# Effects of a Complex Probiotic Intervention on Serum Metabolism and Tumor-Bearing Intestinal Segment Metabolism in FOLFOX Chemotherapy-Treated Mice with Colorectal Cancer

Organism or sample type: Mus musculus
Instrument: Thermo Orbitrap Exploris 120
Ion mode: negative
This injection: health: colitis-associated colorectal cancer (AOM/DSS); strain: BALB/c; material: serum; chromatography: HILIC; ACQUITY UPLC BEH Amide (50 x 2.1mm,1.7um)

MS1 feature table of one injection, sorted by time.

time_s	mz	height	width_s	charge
211	202.025	3.1e4	8	-
211	433.234	2.2e4	7	-
212	173.092	5.2e4	4	-
212	321.146	2.7e4	12	-
212	659.921	1.9e4	8	-
213	121.029	4.2e5	4	1
213	249.996	4.1e5	3	-
213	290.019	8.4e5	3	-
213	413.960	2.8e4	14	-
213	573.954	1.9e4	5	-
214	194.905	9.9e4	18	-
214	614.929	4.0e4	15	-
214	630.901	1.9e4	10	-
215	146.957	3.9e4	8	-
215	577.969	3.4e4	11	-
215	259.129	2.2e4	6	-
215	535.956	2.0e4	12	-
216	224.022	1.1e5	3	-
216	630.958	3.8e4	13	-
216	638.888	2.7e4	7	-
216	617.958	2.2e4	9	-
216	472.002	1.9e4	12	-
216	720.889	1.9e4	8	-
216	650.977	1.9e4	10	-
217	225.064	1.3e5	3	-
217	299.100	1.1e5	3	-
217	147.962	4.4e4	16	-
217	146.958	3.6e4	10	-
217	970.478	3.6e4	3	2
217	495.964	3.5e4	15	-
217	162.939	3.4e4	13	-
217	696.929	3.3e4	12	-
217	654.920	2.5e4	10	-
217	532.926	2.3e4	10	-
217	524.993	2.1e4	12	-
217	712.962	2.0e4	10	-
217	511.994	1.9e4	10	-
217	548.955	4.8e4	17	-
217	466.952	3.7e4	16	-
217	552.028	2.5e4	7	-
218	159.066	2.3e4	3	-
219	145.061	5.3e5	2	-
219	657.319	5.2e5	3	1
219	146.973	3.0e4	10	-
219	919.958	2.1e4	3	-
220	150.030	6.6e4	5	-
220	743.042	3.3e4	6	1
220	345.068	3.1e4	4	-
220	765.024	2.3e4	5	-
221	165.005	4.5e4	5	-
221	266.088	2.2e4	19	-
221	115.003	2.7e5	3	-
221	601.018	3.7e4	6	-
221	519.016	3.3e4	5	-
222	118.050	2.8e5	12	-
222	235.953	1.1e5	15	-
222	661.040	6.2e4	6	1
222	579.037	5.8e4	6	1
222	577.058	4.8e4	6	-
222	313.930	4.6e4	13	-
222	683.021	4.3e4	6	-
222	309.067	3.8e4	10	-
222	497.034	3.7e4	5	-
222	371.041	3.3e4	5	-
222	167.931	3.1e4	13	-
222	677.012	3.0e4	5	-
222	595.010	2.7e4	5	-
222	637.078	2.6e4	5	-
222	453.044	2.0e4	5	-
222	698.995	2.0e4	5	-
222	437.013	1.9e4	5	-
223	413.052	1.0e5	5	-
223	249.046	8.3e4	5	-
223	495.055	7.3e4	6	-
223	473.073	7.3e4	5	1
223	391.070	6.4e4	10	-
223	331.049	5.9e4	7	-
223	555.076	4.8e4	5	-
223	477.118	3.6e4	4	-
223	747.087	3.0e4	3	-
223	581.102	2.7e4	3	-
223	641.123	2.2e4	3	-
224	227.064	2.6e5	9	-
224	399.003	1.3e5	4	-
224	215.032	1.2e5	3	-
224	586.085	7.9e4	4	-
224	481.006	7.9e4	4	-
224	668.088	5.6e4	4	-
224	283.028	4.6e4	5	-
224	648.172	4.4e4	3	-
224	338.983	4.3e4	3	-
224	188.067	3.9e4	3	-
224	588.150	3.7e4	3	-
224	672.133	3.7e4	3	-
224	750.090	3.7e4	4	-
224	485.050	2.8e4	3	-
224	203.988	1.9e4	8	-
225	89.024	1.7e6	3	1
225	313.111	1.3e6	3	1
225	573.217	1.2e6	2	-
225	171.005	1.1e6	3	-
225	318.094	1.0e6	3	-
225	298.113	9.4e5	3	1
225	284.097	9.3e5	3	1
225	256.094	8.5e5	3	1
225	402.163	7.2e5	3	1
225	428.107	6.5e5	2	-
225	101.024	5.2e5	3	-
225	253.008	4.9e5	3	1
225	319.089	4.6e5	3	-
225	127.051	4.5e5	3	-
225	303.232	4.0e5	28	-
225	398.118	4.0e5	3	1
225	182.021	3.7e5	3	-
225	282.251	3.6e5	9	-
225	197.021	3.4e5	3	-
225	595.199	3.0e5	2	-
225	99.006	2.7e5	4	-
225	74.024	2.3e5	3	-
225	164.038	2.2e5	3	-
225	167.043	2.0e5	7	-
225	128.035	2.0e5	3	-
225	135.029	1.9e5	3	-
225	116.071	1.9e5	4	-
225	195.050	1.8e5	3	-
225	480.121	1.7e5	3	-
225	192.987	1.7e5	3	-
225	154.061	1.6e5	3	-
225	130.087	1.5e5	5	-
225	677.202	1.5e5	3	-
225	274.990	1.3e5	3	-
225	113.024	1.3e5	3	-
225	133.014	1.1e5	4	-
225	114.055	1.1e5	3	-
225	344.100	1.1e5	3	-
225	269.247	1.1e5	6	-
225	78.959	1.0e5	2	-
225	338.097	1.0e5	3	-
225	112.985	9.8e4	3	-
225	124.040	8.9e4	6	-
225	146.059	8.5e4	3	-
225	339.056	8.4e4	3	-
225	400.097	7.9e4	2	-
225	165.040	7.9e4	3	-
225	71.013	7.9e4	3	-
225	236.104	7.6e4	5	-
225	279.024	7.4e4	3	-
225	249.015	7.4e4	5	-
225	311.108	7.4e4	2	-
225	162.048	7.3e4	9	-
225	241.216	7.3e4	10	-
225	566.169	7.1e4	3	-
225	356.993	7.0e4	3	-
225	226.047	6.8e4	2	-
225	484.166	6.7e4	3	-
225	200.032	6.7e4	4	-
225	317.001	6.3e4	3	-
225	305.247	6.1e4	10	-
225	119.034	6.0e4	5	-
225	173.092	5.9e4	3	-
225	562.123	5.7e4	3	-
225	129.019	5.6e4	5	-
225	87.008	5.6e4	3	-
225	506.148	5.5e4	4	-
225	90.009	5.2e4	3	-
225	163.024	5.2e4	3	-
225	218.139	5.1e4	3	-
225	115.040	5.0e4	3	-
225	152.995	4.9e4	3	-
225	111.019	4.4e4	3	-
225	202.071	4.4e4	3	-
225	109.040	4.2e4	3	-
225	309.279	4.1e4	7	-
225	234.998	4.1e4	3	-
225	199.169	4.1e4	5	-
225	130.050	3.9e4	9	-
225	174.992	3.8e4	7	-
225	414.092	3.6e4	3	-
225	105.019	3.6e4	4	-
225	245.113	3.5e4	4	-
225	502.103	3.2e4	4	-
225	349.027	3.1e4	2	-
225	116.035	3.0e4	3	-
225	133.106	3.0e4	4	-
225	177.040	2.9e4	5	-
225	234.975	2.8e4	9	-
225	255.249	2.8e4	6	-
225	301.216	2.8e4	6	-
225	159.029	2.8e4	4	-
225	271.227	2.6e4	5	-
225	142.998	2.5e4	4	-
225	378.240	2.4e4	6	-
225	122.024	2.4e4	4	-
225	160.061	2.3e4	6	-
225	146.024	2.2e4	6	-
225	149.944	2.1e4	8	-
225	209.045	2.1e4	10	-
225	158.988	2.0e4	8	-
225	204.077	2.0e4	6	-
225	111.000	2.0e4	5	-
